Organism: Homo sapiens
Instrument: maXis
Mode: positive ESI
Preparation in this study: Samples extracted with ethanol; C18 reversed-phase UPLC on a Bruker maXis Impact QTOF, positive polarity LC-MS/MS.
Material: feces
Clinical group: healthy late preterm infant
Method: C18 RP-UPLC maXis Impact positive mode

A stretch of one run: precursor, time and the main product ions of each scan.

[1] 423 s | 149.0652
77.0421 <26>
79.0577 <5>
95.0527 <42>
96.0539 <5>
105.0397 <100>
106.0387 <6>
149.0652 <17>

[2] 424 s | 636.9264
87.0475 <8>
89.0625 <54>
102.0723 <12>
121.0691 <39>
124.0845 <11>
133.0905 <100>
135.0856 <16>
144.0825 <27>
147.0858 <28>
149.1018 <21>
163.1180 <9>
165.0970 <21>
166.0970 <19>
177.1179 <45>
188.1102 <11>
209.1247 <10>
221.1467 <17>
247.2145 <53>
291.2434 <34>
292.2479 <10>
337.1171 <60>
338.1200 <26>
363.1929 <10>
407.2197 <26>
451.2472 <20>
495.2719 <16>
633.4337 <21>
634.4500 <14>

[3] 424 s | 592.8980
85.1048 <13>
87.0471 <11>
89.0626 <59>
102.0714 <14>
121.0687 <53>
133.0908 <100>
135.0870 <12>
144.0832 <27>
147.0855 <25>
149.1011 <20>
165.0979 <26>
166.0970 <21>
177.1186 <44>
183.1448 <36>
188.1108 <11>
221.1466 <17>
247.2146 <55>
248.2182 <11>
251.2469 <20>
279.2422 <15>
291.2439 <40>
292.2445 <10>
297.2543 <16>
407.2198 <25>
451.2460 <31>
495.2734 <19>
589.4145 <12>
590.4182 <11>

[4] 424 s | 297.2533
67.0567 <6>
69.0725 <3>
79.0569 <6>
81.0723 <16>
83.0886 <4>
93.0731 <9>
95.0530 <2>
95.0888 <33>
96.0918 <2>
97.0669 <3>
97.1035 <4>
105.0737 <3>
107.0889 <8>
109.1048 <17>
113.0631 <5>
119.0895 <3>
121.1057 <7>
123.1216 <5>
135.1217 <8>
141.1323 <5>
151.1527 <4>
153.1328 <7>
169.1286 <11>
169.1647 <34>
170.1679 <4>
183.1448 <100>
184.1483 <9>
251.2458 <16>

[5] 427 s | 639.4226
85.1052 <1>
89.0623 <2>
121.0695 <1>
133.0910 <4>
144.0826 <1>
147.0866 <1>
149.1020 <1>
165.0966 <1>
166.0964 <1>
177.1194 <3>
221.1485 <1>
247.2161 <1>
248.2189 <1>
261.2317 <1>
291.2420 <1>
319.2370 <1>
341.2178 <1>
371.2243 <1>
407.2162 <1>
451.2458 <1>
636.3977 <3>
636.8975 <1>
637.4081 <1>
639.4291 <100>

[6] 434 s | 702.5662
71.0890 <4>
85.1049 <9>
87.0475 <4>
89.0634 <48>
99.1206 <6>
111.1207 <5>
113.1379 <10>
117.0952 <7>
127.1538 <7>
131.0760 <5>
133.0917 <100>
134.0960 <7>
169.0214 <5>
175.1041 <6>
177.1198 <50>
178.1251 <6>
187.0322 <8>
215.0273 <5>
221.1491 <13>
227.2481 <4>
265.1761 <6>
271.2748 <6>
315.3051 <8>
365.1506 <9>
503.3257 <8>
685.5389 <26>
686.5438 <10>
702.5649 <42>

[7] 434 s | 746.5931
71.0886 <4>
85.1048 <10>
87.0480 <7>
89.0635 <43>
90.0664 <4>
99.1203 <6>
111.1209 <4>
113.1376 <9>
117.0969 <8>
127.1541 <8>
131.0757 <7>
133.0917 <100>
134.0945 <6>
175.1057 <7>
177.1203 <59>
178.1238 <6>
183.2196 <6>
221.1475 <12>
227.2467 <4>
265.1759 <6>
271.2750 <8>
309.2059 <4>
315.3027 <9>
353.2315 <4>
547.3562 <8>
729.5701 <27>
730.5714 <12>
746.5931 <57>

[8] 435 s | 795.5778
133.0916 <1>
177.1196 <1>
792.5043 <1>
792.6260 <1>
793.5638 <1>
795.5776 <100>

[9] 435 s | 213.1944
77.0412 <6>
95.0536 <17>
95.0911 <5>
105.0381 <100>
106.0418 <14>
147.0014 <10>
149.0660 <47>
189.0481 <8>
203.0688 <9>

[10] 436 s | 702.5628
71.0882 <5>
85.1039 <13>
87.0467 <4>
89.0629 <50>
99.1197 <4>
111.1219 <4>
113.1368 <8>
117.0957 <4>
127.1527 <7>
131.0761 <5>
133.0909 <100>
134.0939 <7>
175.1019 <5>
177.1189 <48>
178.1235 <5>
183.2185 <4>
221.1479 <13>
227.2469 <6>
265.1765 <7>
271.2732 <8>
309.2022 <4>
315.3025 <10>
353.2325 <4>
365.1504 <5>
503.3264 <9>
685.5368 <24>
686.5352 <11>
702.5643 <45>

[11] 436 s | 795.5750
89.0633 <1>
133.0911 <1>
795.5743 <100>

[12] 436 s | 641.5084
71.0886 <8>
85.1038 <15>
87.0475 <8>
89.0633 <65>
99.1200 <7>
113.1384 <7>
117.0952 <7>
127.1518 <5>
131.0742 <6>
133.0912 <100>
134.0948 <8>
144.0818 <7>
149.0655 <6>
175.1027 <6>
177.1196 <55>
183.2203 <7>
221.1471 <15>
271.2735 <6>
339.2331 <16>
357.2436 <22>
358.2470 <7>
375.2554 <25>
406.2735 <6>
451.2421 <6>
459.2972 <7>
639.4334 <39>
639.5075 <8>
641.5078 <7>

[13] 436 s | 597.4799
71.0874 <6>
85.1044 <13>
87.0474 <7>
89.0626 <63>
99.1228 <5>
107.0754 <4>
111.1203 <5>
113.1365 <5>
117.0951 <6>
133.0908 <100>
134.0928 <5>
149.0659 <11>
163.0833 <11>
177.1197 <40>
221.1467 <8>
233.0888 <11>
247.2496 <8>
261.2309 <5>
265.2617 <10>
283.2753 <14>
299.2722 <6>
305.2591 <5>
371.2465 <4>
381.1087 <14>
415.2734 <6>
479.1910 <7>
553.4528 <4>
595.4027 <41>

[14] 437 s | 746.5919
85.1044 <9>
87.0480 <5>
89.0631 <45>
99.1196 <6>
111.1204 <4>
113.1362 <10>
117.0953 <7>
127.1536 <8>
131.0752 <7>
133.0911 <100>
134.0951 <9>
161.1239 <5>
175.1029 <4>
177.1191 <57>
178.1232 <6>
183.2180 <8>
219.1329 <4>
221.1462 <12>
227.2464 <5>
265.1754 <8>
271.2734 <9>
309.2015 <4>
315.3017 <10>
353.2309 <4>
547.3538 <7>
729.5665 <27>
730.5679 <13>
746.5905 <62>

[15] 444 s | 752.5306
751.5274 <100>
752.5308 <37>

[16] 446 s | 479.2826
71.0873 <2>
85.1017 <4>
89.0607 <11>
109.0050 <3>
133.0874 <20>
137.0013 <55>
138.0042 <2>
147.0212 <5>
155.0118 <3>
163.0166 <2>
173.0012 <3>
175.0174 <4>
177.1155 <6>
183.2117 <2>
191.0131 <18>
193.0649 <7>
200.9969 <9>
219.0084 <100>
220.0115 <9>
237.0184 <12>
239.1505 <2>
275.0724 <7>
283.1797 <8>
293.0821 <12>
349.1457 <9>
465.3858 <5>
476.3162 <2>
477.3230 <6>

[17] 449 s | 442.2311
152.9971 <9>
159.0204 <6>
162.9814 <9>
177.0312 <16>
179.0706 <73>
180.9919 <37>
197.0824 <6>
199.0024 <7>
202.9742 <5>
217.9776 <10>
230.1575 <6>
231.0430 <8>
246.0082 <7>
259.0376 <55>
274.0412 <7>
277.0483 <9>
285.0455 <5>
287.1060 <14>
289.1208 <6>
308.9490 <4>
315.1015 <70>
316.1039 <4>
333.1115 <47>
343.1690 <19>
345.1849 <8>
371.1642 <17>
389.1750 <100>
390.1785 <9>

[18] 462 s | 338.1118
95.0864 <19>
105.0332 <17>
215.0251 <17>
251.0844 <20>
321.1249 <14>
338.1092 <100>

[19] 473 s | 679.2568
177.1173 <1>
243.1032 <1>
337.1082 <47>
338.1104 <9>
365.1399 <100>
366.1420 <25>
367.1437 <3>
676.3879 <1>
677.3774 <2>
677.4860 <56>

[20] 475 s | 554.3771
89.0595 <1>
117.0925 <2>
133.0853 <1>
175.1349 <2>
177.1184 <1>
307.2689 <2>
313.2056 <2>
314.2052 <1>
331.2105 <2>
371.2482 <1>
389.2523 <1>
447.2972 <1>
478.3385 <1>
505.3382 <1>
551.3655 <6>
551.8678 <2>
552.3822 <1>
554.3776 <100>

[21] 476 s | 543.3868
89.0602 <13>
100.0848 <10>
115.0754 <21>
117.0917 <54>
133.0850 <35>
157.1257 <15>
175.1340 <49>
255.1616 <18>
313.2033 <32>
331.2128 <24>
333.2825 <11>
337.1080 <100>
371.2372 <14>
389.2558 <63>
429.2842 <13>
447.2947 <59>
448.3057 <19>
487.3266 <10>
505.3436 <35>
541.3713 <18>
543.3926 <19>

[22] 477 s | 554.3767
89.0601 <1>
117.0901 <1>
133.0879 <2>
255.1600 <1>
307.2662 <1>
313.2038 <2>
331.2190 <2>
347.1867 <1>
389.2565 <2>
447.2959 <2>
478.3317 <3>
505.3381 <2>
551.3697 <7>
551.8741 <6>
552.3723 <2>
554.3765 <100>

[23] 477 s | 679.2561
133.0878 <1>
243.1027 <1>
333.2828 <1>
337.1074 <50>
338.1080 <8>
339.1100 <1>
365.1389 <100>
366.1427 <21>
367.1480 <3>
677.4864 <30>

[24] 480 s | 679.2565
283.2646 <1>
337.1070 <37>
338.1100 <8>
339.1092 <1>
365.1393 <82>
366.1408 <19>
367.1438 <2>
677.4865 <100>

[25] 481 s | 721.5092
133.0840 <2>
177.1120 <4>
184.0742 <8>
283.2651 <2>
307.2659 <3>
310.3099 <2>
333.2767 <2>
337.1097 <2>
407.0559 <2>
718.4564 <1>
719.4347 <3>
719.9169 <2>
721.5134 <100>

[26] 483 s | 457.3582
123.1191 <2>
133.0994 <2>
134.1077 <2>
139.0794 <2>
149.0609 <3>
149.1336 <2>
159.1176 <2>
161.1342 <3>
175.1135 <2>
175.1462 <4>
177.1284 <2>
189.1638 <2>
193.1619 <3>
199.1520 <2>
203.1437 <3>
215.1448 <3>
233.1554 <2>
403.3381 <4>
404.3434 <2>
419.3394 <3>
421.3491 <27>
422.3531 <10>
437.3440 <14>
438.3494 <2>
439.3592 <11>
440.3600 <6>
455.3540 <100>
457.3539 <83>

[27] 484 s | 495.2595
307.1137 <4>
363.1721 <5>
383.1366 <6>
439.1948 <27>
440.1965 <6>
441.1985 <4>
493.3319 <100>
495.2591 <89>

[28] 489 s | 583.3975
89.0603 <1>
117.0917 <5>
133.0880 <1>
135.1151 <1>
175.1336 <3>
233.1776 <1>
255.1632 <1>
267.1569 <1>
313.1992 <1>
331.2112 <1>
337.1081 <1>
389.2550 <1>
447.2998 <2>
505.3346 <2>
558.0213 <1>
563.3758 <1>
580.3879 <3>
580.8882 <2>
581.2908 <1>
581.3950 <2>
583.3973 <100>

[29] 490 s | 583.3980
117.0909 <3>
157.1059 <1>
175.1372 <2>
233.1767 <1>
267.1555 <1>
313.2071 <1>
331.2122 <2>
337.1129 <1>
371.2394 <1>
389.2536 <3>
447.2959 <2>
505.3405 <1>
563.3849 <1>
580.3887 <3>
580.8841 <3>
581.3792 <1>
581.8826 <1>
583.3973 <100>

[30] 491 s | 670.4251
89.0607 <2>
133.0868 <5>
144.0760 <4>
166.0914 <3>
177.1127 <4>
188.1057 <2>
291.2712 <2>
306.1568 <2>
309.2807 <40>
310.2820 <8>
325.2018 <5>
365.1433 <4>
366.1437 <2>
393.2196 <2>
667.3374 <2>
667.4265 <4>
667.9288 <2>
668.4225 <3>
668.9128 <3>
670.4239 <100>
